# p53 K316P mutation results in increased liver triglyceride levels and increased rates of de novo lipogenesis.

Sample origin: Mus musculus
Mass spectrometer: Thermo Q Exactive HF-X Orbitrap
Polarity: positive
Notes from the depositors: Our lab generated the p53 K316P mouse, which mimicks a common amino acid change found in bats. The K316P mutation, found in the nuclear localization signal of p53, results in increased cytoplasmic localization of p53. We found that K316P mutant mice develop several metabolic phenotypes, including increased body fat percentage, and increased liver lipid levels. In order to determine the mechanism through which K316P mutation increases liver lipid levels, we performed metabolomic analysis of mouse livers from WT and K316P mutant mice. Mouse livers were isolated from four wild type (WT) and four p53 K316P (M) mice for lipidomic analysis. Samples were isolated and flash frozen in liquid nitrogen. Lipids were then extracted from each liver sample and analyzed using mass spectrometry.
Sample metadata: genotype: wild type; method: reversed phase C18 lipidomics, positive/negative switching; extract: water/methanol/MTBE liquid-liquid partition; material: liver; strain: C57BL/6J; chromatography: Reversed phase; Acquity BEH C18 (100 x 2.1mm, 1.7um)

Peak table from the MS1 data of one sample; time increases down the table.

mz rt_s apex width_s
341.305 591 9.5e6 9
764.005 591 5.8e6 8
1653.095 594 2.6e7 9
339.290 595 1.4e7 5
330.279 595 1.3e7 6
313.274 595 1.1e7 8
1504.038 595 8.1e6 6
1555.156 596 3.2e7 5
1574.118 596 2.8e7 6
1548.099 596 2.5e7 9
860.616 596 1.9e7 6
1558.080 596 1.8e7 5
682.562 596 1.6e7 5
788.521 596 1.5e7 6
1630.093 596 1.4e7 10
1531.058 596 1.3e7 15
762.505 596 9.3e6 6
1602.071 596 8.5e6 5
1557.075 596 5.8e6 14
1616.164 598 2.9e7 6
1590.150 598 2.4e7 8
652.538 598 2.1e7 9
832.585 598 2.0e7 16
1603.075 598 1.8e7 8
615.499 598 1.7e7 5
1553.054 598 1.6e7 5
1528.126 598 1.0e7 9
632.525 598 1.0e7 6
1600.138 598 5.3e6 5
597.488 598 5.1e6 9
335.258 598 4.2e6 10
863.564 599 9.6e6 5
880.592 599 8.1e6 5
839.563 599 6.2e6 24
831.571 599 4.9e6 11
607.509 600 1.2e7 5
1625.082 600 9.9e6 6
1561.073 600 6.9e6 5
804.554 600 5.0e6 10
1474.086 601 3.0e7 9
1464.043 601 2.6e7 6
1511.177 601 1.0e7 6
1490.171 601 9.0e6 5
1478.117 601 4.7e6 6
282.279 601 3.5e6 25
774.544 603 3.0e7 8
1537.194 603 2.9e7 6
637.519 603 2.6e7 8
1456.039 603 2.5e7 8
1494.057 603 1.9e7 5
1490.059 603 1.7e7 5
752.608 603 1.0e7 6
385.274 603 7.2e6 9
730.539 603 3.2e6 9
1554.065 604 2.6e7 9
665.514 604 2.4e7 6
1512.095 604 2.3e7 6
337.274 604 2.1e7 9
271.313 604 1.8e7 6
306.279 604 1.4e7 8
738.505 604 1.4e7 9
1520.072 604 1.1e7 5
633.527 604 7.8e6 11
1605.179 604 7.7e6 14
531.548 604 4.9e6 6
495.527 604 4.6e6 5
308.295 604 2.8e6 7
1538.109 605 2.6e7 5
886.632 605 1.3e7 6
1605.088 606 1.3e7 14
818.568 606 1.1e7 6
647.504 606 4.0e6 6
1578.179 608 2.6e7 6
1532.066 608 2.4e7 5
653.550 608 1.6e7 6
756.554 608 7.9e6 16
243.288 608 5.1e6 21
889.581 609 2.9e7 6
1551.119 609 2.4e7 7
906.607 609 2.1e7 6
1616.164 610 2.7e7 11
1642.178 610 1.9e7 10
742.574 610 1.3e7 8
1641.167 610 1.1e7 11
1655.220 610 8.1e6 6
807.639 610 4.2e6 9
789.548 610 3.7e6 13
1559.092 610 3.4e6 5
641.550 611 2.1e7 6
1626.149 611 1.4e7 6
208.775 611 5.9e6 8
1598.111 611 4.9e6 14
719.578 611 4.1e6 11
1690.182 613 1.2e7 5
835.038 613 1.1e7 9
508.582 613 4.6e6 9
828.395 613 4.1e6 9
1640.163 614 9.9e6 10
1615.153 614 3.9e6 9
850.562 614 2.7e6 10
